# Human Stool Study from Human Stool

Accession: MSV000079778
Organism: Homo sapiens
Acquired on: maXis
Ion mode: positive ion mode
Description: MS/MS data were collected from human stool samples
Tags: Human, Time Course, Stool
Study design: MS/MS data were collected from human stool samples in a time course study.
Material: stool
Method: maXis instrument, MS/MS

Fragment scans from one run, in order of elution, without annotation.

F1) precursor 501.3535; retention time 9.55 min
msms <- data.frame(mz = c(125.140, 136.075, 141.059, 149.028, 164.149, 188.912, 223.203, 277.217, 280.164, 281.119, 291.974, 293.214, 298.212, 315.160, 325.673, 376.668, 397.095, 438.209, 443.259, 446.020, 463.488, 501.355),
  intensity = c(12, 8, 10, 8, 11, 10, 9, 10, 10, 10, 11, 9, 10, 11, 10, 10, 11, 9, 9, 10, 10, 100))

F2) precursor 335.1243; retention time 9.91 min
msms <- data.frame(mz = c(138.992, 139.022, 140.997, 152.999, 167.014, 179.053, 187.029, 205.064, 207.081, 251.076, 253.087, 255.101, 270.096, 271.097, 271.131, 273.113, 275.162, 291.124, 291.163, 308.143, 309.134, 335.123),
  intensity = c(25, 25, 23, 26, 29, 39, 23, 33, 25, 34, 78, 97, 24, 100, 27, 53, 27, 100, 23, 28, 47, 31))

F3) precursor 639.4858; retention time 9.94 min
msms <- data.frame(mz = c(239.132, 240.134, 245.146, 257.142, 258.141, 275.153, 276.156, 293.163, 309.244, 310.165, 310.240, 311.255, 312.260, 313.288, 327.251, 349.234, 350.236, 351.250, 352.252, 365.138, 439.307, 457.322),
  intensity = c(19, 5, 5, 32, 8, 38, 6, 15, 8, 5, 5, 100, 14, 4, 5, 20, 5, 75, 12, 6, 6, 11))

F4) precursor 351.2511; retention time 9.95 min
msms <- data.frame(mz = c(107.086, 125.002, 127.996, 152.987, 165.128, 175.109, 177.119, 201.164, 216.963, 231.075, 260.178, 275.166, 287.164, 288.185, 293.159, 305.203, 311.260, 324.065, 325.064, 349.182, 349.234, 351.251),
  intensity = c(17, 9, 11, 11, 18, 9, 9, 9, 10, 11, 10, 10, 10, 9, 14, 10, 20, 9, 10, 10, 22, 100))

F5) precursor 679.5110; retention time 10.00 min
msms <- data.frame(mz = c(257.142, 275.153, 349.235, 351.251, 352.253),
  intensity = c(3, 4, 12, 100, 22))

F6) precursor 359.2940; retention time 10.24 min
msms <- data.frame(mz = c(95.086, 105.070, 107.086, 109.104, 121.102, 133.102, 135.043, 135.116, 136.120, 137.126, 145.099, 147.117, 149.132, 161.129, 163.109, 163.146, 167.106, 177.126, 195.136, 257.150, 357.327, 359.299),
  intensity = c(47, 45, 83, 38, 51, 33, 58, 100, 27, 27, 27, 31, 99, 44, 26, 32, 32, 30, 30, 40, 33, 59))

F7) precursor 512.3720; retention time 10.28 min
msms <- data.frame(mz = c(98.974, 158.997, 163.106, 172.106, 177.007, 184.110, 193.114, 195.108, 202.122, 226.121, 235.126, 307.189, 309.174, 318.231, 325.201, 327.186, 348.243, 348.742, 349.244, 367.217, 368.220, 427.235),
  intensity = c(33, 46, 19, 32, 19, 23, 95, 20, 64, 21, 22, 26, 49, 41, 28, 35, 100, 48, 18, 49, 23, 56))

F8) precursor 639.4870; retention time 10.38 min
msms <- data.frame(mz = c(269.155, 309.244, 311.255, 312.262, 313.217, 315.228, 321.207, 323.254, 324.251, 337.152, 337.272, 338.273, 339.221, 340.225, 341.210, 341.258, 351.244, 357.230, 358.236, 375.242, 376.242, 639.481),
  intensity = c(7, 8, 7, 8, 8, 10, 28, 61, 15, 8, 83, 28, 79, 14, 10, 8, 17, 100, 27, 31, 13, 30))

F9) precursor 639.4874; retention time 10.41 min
msms <- data.frame(mz = c(121.097, 308.230, 311.194, 312.200, 313.216, 321.207, 323.254, 324.256, 327.229, 337.271, 338.276, 339.221, 340.224, 341.200, 341.239, 351.253, 352.242, 357.233, 358.236, 375.242, 376.245, 639.483),
  intensity = c(9, 7, 9, 8, 13, 31, 21, 8, 9, 52, 11, 100, 26, 8, 10, 8, 8, 58, 31, 32, 8, 17))

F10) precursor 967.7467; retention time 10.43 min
msms <- data.frame(mz = c(339.219, 340.221, 357.232, 358.233, 375.240, 376.241, 639.487, 640.489, 641.492, 667.484, 668.484, 669.488, 671.477),
  intensity = c(20, 6, 39, 10, 18, 6, 36, 18, 4, 100, 44, 10, 4))

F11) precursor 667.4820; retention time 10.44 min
msms <- data.frame(mz = c(321.206, 322.212, 337.185, 337.217, 337.271, 338.271, 339.222, 340.228, 341.209, 341.243, 343.222, 346.255, 348.245, 351.251, 352.253, 357.230, 357.286, 358.237, 369.208, 375.239, 391.254, 667.484),
  intensity = c(15, 7, 9, 8, 21, 8, 41, 13, 16, 8, 12, 7, 8, 100, 40, 44, 7, 12, 9, 17, 9, 29))

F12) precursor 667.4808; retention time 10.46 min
msms <- data.frame(mz = c(318.273, 321.207, 337.181, 337.272, 338.278, 339.222, 339.287, 340.191, 340.225, 341.207, 343.220, 351.251, 352.252, 353.259, 355.207, 357.230, 363.274, 365.131, 375.242, 391.244, 664.422, 667.485),
  intensity = c(7, 10, 7, 38, 7, 35, 7, 7, 10, 8, 15, 100, 32, 8, 8, 33, 8, 8, 11, 8, 9, 12))
